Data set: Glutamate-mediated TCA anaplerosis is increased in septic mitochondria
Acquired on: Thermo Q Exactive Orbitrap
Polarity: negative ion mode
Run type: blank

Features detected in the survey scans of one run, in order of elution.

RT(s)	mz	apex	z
1168	189.009	1.2e6	1
1168	236.993	2.5e5	-
1168	157.036	1.3e5	-
1169	463.014	5.1e5	-
1169	261.030	4.0e5	-
1169	229.057	4.0e5	-
1169	311.061	2.3e5	-
1169	327.056	2.2e5	-
1169	441.019	1.9e5	-
1169	256.996	1.9e5	-
1169	366.995	1.8e5	-
1169	327.038	1.6e5	-
1169	523.023	1.5e5	-
1170	382.014	1.9e5	-
1170	545.017	1.2e5	-
1170	99.926	2.3e5	-
1171	111.082	1.3e6	1
1171	155.072	5.9e5	-
1171	174.993	3.8e5	-
1171	220.997	3.2e5	-
1171	100.934	2.9e5	-
1171	299.007	2.7e6	-
1171	237.075	6.3e5	1
1171	245.035	3.8e5	-
1171	189.980	3.5e5	-
1171	284.991	2.1e5	-
1171	481.100	1.6e5	-
1172	202.988	7.4e5	-
1172	317.093	5.1e5	-
1172	374.993	1.7e5	-
1173	381.010	1.6e6	-
1173	399.096	3.1e5	-
1173	219.008	1.8e5	-
1173	324.113	1.8e5	-
1173	319.078	1.5e5	-
1173	300.010	2.5e5	-
1173	343.033	2.0e5	-
1173	231.979	1.4e5	-
1176	234.977	1.8e5	-
1176	187.109	1.6e5	-
1177	232.976	1.6e5	-
1181	309.094	1.7e5	-
1182	196.026	1.2e5	-
1183	171.028	2.4e5	-
1183	116.973	1.8e5	-
1184	137.025	1.1e6	1
1184	170.083	1.4e6	1
1185	93.035	7.6e5	1
1185	322.128	1.9e5	-
1186	240.125	3.4e5	1
1186	157.012	2.0e5	-
1186	127.077	5.1e5	-
1186	203.039	1.6e5	-
1188	171.067	7.4e5	1
1189	165.020	1.6e5	-
1189	229.070	1.2e5	-
1191	185.044	1.5e6	-
1191	198.057	2.7e5	-
1191	183.028	1.4e5	-
1191	200.072	2.7e5	-
1194	119.035	2.6e5	-
1195	134.048	1.4e6	-
1195	115.921	1.3e6	-
1195	75.009	9.1e5	-
1195	116.929	7.7e5	-
1195	130.944	3.0e5	-
1195	197.096	2.5e5	-
1197	282.208	1.3e5	-
1199	282.949	2.9e5	-
1201	119.025	1.9e5	-
1202	119.035	2.2e5	-
1203	169.049	5.3e5	-
1203	378.189	1.7e5	-
1207	204.133	1.3e5	-
1208	296.185	4.7e5	-
1208	119.035	2.2e5	-
1208	200.946	4.5e5	-
1209	221.140	7.0e5	-
1210	96.960	2.3e6	-
1210	185.082	1.5e5	-
1211	215.185	5.7e5	-
1213	321.229	4.7e5	-
1213	119.035	2.4e5	-
1216	169.087	4.7e5	-
1216	172.098	8.0e5	-
1217	213.075	1.5e5	-
1218	183.103	5.3e5	1
1218	129.092	2.0e5	-
1218	265.167	1.8e5	-
1218	112.972	1.3e5	-
1222	119.035	2.2e5	-
1223	144.103	8.9e5	-
1224	141.015	1.6e5	-
1226	326.159	2.7e5	1
1226	368.243	1.5e5	-
1227	376.308	1.4e5	-
1228	228.198	3.5e5	-
1229	238.109	1.7e5	-
1230	141.014	1.6e5	-
1231	203.129	1.2e6	-
1232	266.213	1.4e5	-
1233	183.114	1.2e5	-
1234	119.035	2.2e5	-
1235	223.062	1.5e5	-
1238	199.118	2.3e5	-
1239	280.117	1.5e5	-
1240	198.114	2.0e6	-
1240	213.075	1.2e5	-
1241	300.219	4.4e5	1
1244	212.093	1.9e5	-
1245	291.084	4.3e5	1
1245	209.080	1.9e6	1
1248	151.077	4.1e5	1
1248	125.097	7.9e5	-
1248	119.035	2.6e5	-
1251	171.099	1.2e5	-
1252	189.114	1.4e5	-
1253	119.035	2.0e5	-
1253	274.167	2.0e5	-
1253	159.100	1.8e5	-
1254	411.397	5.0e5	1
1254	171.099	1.5e5	-
1254	271.117	1.4e5	-
1257	213.075	1.3e5	-
1257	285.133	9.1e5	1
1257	417.113	1.7e5	-
1257	239.091	1.4e5	-
1258	142.096	2.2e5	-
1258	171.099	1.7e5	-
1258	357.092	1.5e5	-
1258	275.089	1.2e5	-
1259	127.113	1.2e5	-
1259	253.107	2.9e6	1
1259	193.085	8.4e5	-
1259	335.110	6.0e5	-
1259	113.097	3.7e5	-
1259	195.101	1.3e5	-
1259	223.029	1.2e5	-
1261	385.222	1.3e5	-
1261	280.160	3.4e5	-
1261	367.136	1.8e5	-
1262	186.114	6.6e5	-
1262	183.103	3.3e5	-
1262	119.035	2.1e5	-
1262	171.106	1.4e5	-
1263	297.172	1.4e5	-
1264	217.049	1.9e6	1
1264	256.229	1.3e6	1
1264	299.052	2.2e5	-
1264	171.100	1.3e5	-
1265	300.255	2.1e5	1
1265	317.138	1.9e5	-
1266	212.130	1.4e5	-
1266	209.068	3.1e5	-
1267	244.156	1.1e6	1
1268	110.976	2.7e6	-
1268	127.015	2.2e6	-
1268	165.979	2.2e5	-
1268	200.130	2.2e5	-
1268	182.119	1.6e5	-
1270	269.089	4.0e5	-
1273	95.953	2.0e5	-
1273	84.991	1.9e5	-
1274	286.240	1.7e6	1
1274	228.125	1.2e5	-
1275	173.119	2.6e5	-
1275	119.035	2.3e5	-
1276	168.067	4.2e5	-
1278	173.130	3.0e5	-
1278	141.020	1.3e5	-
1281	119.035	2.0e5	-
1281	115.077	1.4e5	-
1282	399.324	1.5e6	1
1282	340.306	2.6e5	-
1283	214.146	3.2e5	1
1283	125.061	3.1e5	-
1284	339.303	1.2e6	-
1285	357.313	4.6e5	-
1285	375.280	3.2e5	-
1289	119.035	2.0e5	-
1289	197.119	9.3e5	1
1290	168.103	1.4e5	-
1290	141.092	1.4e6	-
1290	139.077	1.1e6	1
1290	209.119	1.2e5	-
1292	499.413	9.4e5	-
1292	227.130	2.8e5	-
1293	345.092	1.5e5	-
1293	500.417	2.8e5	1
1295	159.098	5.0e5	1
1296	405.113	4.2e5	-
1296	263.088	1.4e5	-
1297	159.099	1.8e6	1
1297	145.087	1.4e6	-
1299	285.133	5.2e5	-
1299	159.690	1.6e5	-
1299	159.093	1.5e5	-
1299	158.520	1.8e5	-
1299	243.111	1.3e5	-
1300	323.110	1.4e6	1
1300	188.093	1.8e5	-
1300	445.181	1.5e5	-
1300	399.154	1.4e5	-
1300	257.101	1.4e5	-
1300	606.294	1.2e5	-
1301	423.199	1.1e6	-
1301	89.025	9.1e5	-
1301	244.081	6.8e5	-
1301	279.053	2.4e5	-
1301	219.059	1.6e5	-
1301	487.117	1.3e5	-
1301	523.288	1.8e6	1
1301	705.378	4.8e5	1
1301	158.520	2.0e5	-
1301	159.689	1.8e5	-
1301	483.128	1.5e5	-
1302	363.177	2.0e5	-
1302	119.035	1.6e5	-
1303	605.291	3.2e5	-
1303	505.202	2.5e5	1
1303	159.111	2.1e5	-
1303	99.009	1.9e5	-
1303	159.109	3.7e5	-
1303	424.202	2.2e5	-
1303	545.270	1.6e5	-
1303	343.202	1.2e5	-
1305	214.182	1.6e6	-
1305	115.921	7.2e5	-
1305	75.009	6.1e5	-
1305	217.062	4.7e5	-
1305	261.135	2.0e5	-
1305	327.180	1.4e5	-
1308	298.203	1.6e5	-
1311	369.178	1.7e5	-
1311	388.272	1.6e5	1
1313	184.098	6.3e5	-
1315	186.114	7.8e5	-
1315	256.120	3.7e5	1
1315	160.109	1.4e5	-
1316	119.035	2.0e5	-
1320	145.087	2.8e6	1
1320	115.077	3.2e5	-
1321	230.140	2.0e5	-
1324	212.166	1.3e5	-
1324	183.005	2.6e5	-
1324	225.114	1.8e5	-
1325	127.015	1.6e6	-
1325	201.114	2.8e5	-
1327	219.125	1.3e5	-
1328	197.119	5.5e5	1
1328	119.035	1.9e5	-
1328	517.424	6.6e5	-
1328	173.119	1.4e5	-
1329	393.290	2.6e5	1
1331	357.313	2.7e6	1
1331	214.146	2.6e5	-
1332	158.119	9.4e5	-
1332	518.428	1.9e5	1
1332	207.013	4.8e5	-
1332	241.157	1.5e5	-
1333	401.267	1.3e5	-
1334	218.140	9.5e5	1
1335	121.030	1.1e6	-
1335	101.025	7.2e5	-
1339	89.025	1.2e6	-
1339	75.009	7.5e5	-
1339	99.009	2.6e5	-
1339	261.135	1.8e5	-
1341	119.035	2.0e5	-
1342	208.135	3.3e5	-
1342	297.219	2.7e5	-
1342	144.103	4.9e5	1
1343	268.229	1.9e5	-
1344	225.114	2.5e5	1
1346	228.161	1.1e6	1
1346	216.125	5.3e5	1
1346	244.156	4.5e5	1
1346	240.161	3.0e5	1
1346	207.103	1.4e5	-
1346	85.030	3.7e5	-
1346	242.177	2.7e5	-
1346	355.175	2.0e5	1
1346	283.029	1.6e5	-
1347	255.086	1.4e6	1
1348	337.089	2.6e5	-
1348	159.106	3.0e5	-
1349	270.136	1.4e5	-
1349	213.016	1.4e5	-
1350	402.251	1.5e5	-
1351	285.256	1.5e5	-
1353	358.308	1.2e5	-
1353	294.133	3.6e5	1
1353	401.340	1.4e5	-
1353	302.198	1.2e5	-
1355	170.119	2.9e5	-
1355	389.275	1.4e5	-
1355	253.107	1.5e5	-
1355	441.299	1.2e5	-
1356	128.108	1.3e6	1
1356	264.138	4.1e5	1
1356	274.167	2.5e5	-
1356	114.093	2.1e5	-
1356	388.272	6.7e5	-
1358	198.114	4.4e5	-
1359	258.135	1.5e5	-
1360	173.119	2.3e5	-
1360	182.119	1.5e5	-
1360	159.100	3.3e5	-
1363	122.025	1.0e6	-
1364	254.141	1.2e5	-
1365	228.198	3.1e5	1
1366	119.035	2.2e5	-
1367	141.014	1.4e5	-
1368	100.077	1.6e5	-
1370	159.106	3.2e5	-
1370	256.156	1.5e5	-
1371	240.125	1.1e6	1
1373	223.096	1.6e5	-
1373	173.130	2.6e5	-
1373	268.193	2.0e5	-
1373	461.361	1.3e5	1
1374	284.224	1.2e6	1
1374	517.424	9.9e5	1
1374	201.114	6.7e5	1
1374	393.290	4.8e5	1
1374	382.259	2.0e5	1
1375	196.062	2.2e5	-
1376	242.141	4.9e5	1
1376	241.157	2.4e5	-
1376	185.082	2.1e5	-
1377	401.340	1.4e5	-
1377	314.235	4.1e5	1
1377	142.088	2.0e5	-
1377	183.103	1.7e5	-
1381	154.088	1.7e6	1
1381	201.125	1.3e6	1
1383	146.988	1.0e6	-
1383	448.949	9.5e5	1
1383	101.002	3.2e5	-
1383	556.119	3.1e5	1
1383	458.990	2.7e5	-
1383	395.072	2.4e5	-
1384	376.986	1.1e6	1
1384	477.186	2.2e5	-
1384	296.185	1.9e5	-
1385	86.061	4.0e5	-
1385	212.986	2.5e5	-
1385	212.973	1.3e5	-
1385	390.287	3.0e5	-
1385	280.967	1.5e5	-
1387	290.198	2.4e5	-
1387	119.035	2.0e5	-
1388	188.952	1.2e5	-
1388	229.145	2.6e5	-
1391	226.182	1.8e5	-
1391	434.252	1.2e5	-
1391	197.138	3.4e5	-
1391	214.052	1.7e5	-
1392	352.248	3.6e5	-
1393	369.277	5.6e5	1
1393	142.124	5.4e5	-
1393	159.106	2.2e5	-
1393	419.340	1.8e5	1
1393	269.188	1.4e5	-
1394	191.156	4.5e5	-
1394	252.161	1.4e5	-
1394	274.203	7.0e5	1
1394	182.083	2.8e5	-
1395	261.135	2.0e5	-
1398	261.172	2.1e5	-
1400	209.130	2.1e6	1
1401	185.130	3.7e5	-
1403	115.921	9.5e5	-
1403	284.224	7.0e5	1
1403	159.106	2.3e5	-
1404	228.161	2.8e6	1
1404	185.119	7.0e5	1
1404	119.035	2.0e5	-
1404	345.277	1.2e5	-
1405	285.256	4.6e5	-
1406	231.115	5.5e5	1
1406	249.125	3.1e5	-
1408	214.146	2.2e5	-
1409	258.135	5.6e5	1
1409	401.331	4.0e5	-
1410	94.030	1.1e6	-
1410	501.420	1.4e5	-
1411	385.308	7.2e5	1
1411	402.299	2.6e5	-
1411	210.078	1.5e5	-
1411	400.322	1.3e5	-
1411	226.218	1.8e5	-
1411	444.354	1.4e5	-
1412	156.140	1.2e5	-
1412	485.398	1.6e5	-
1413	427.356	1.2e5	-
1413	443.351	4.6e5	-
1413	343.261	2.6e5	1
1414	375.279	3.1e6	1
1414	499.413	2.8e6	1
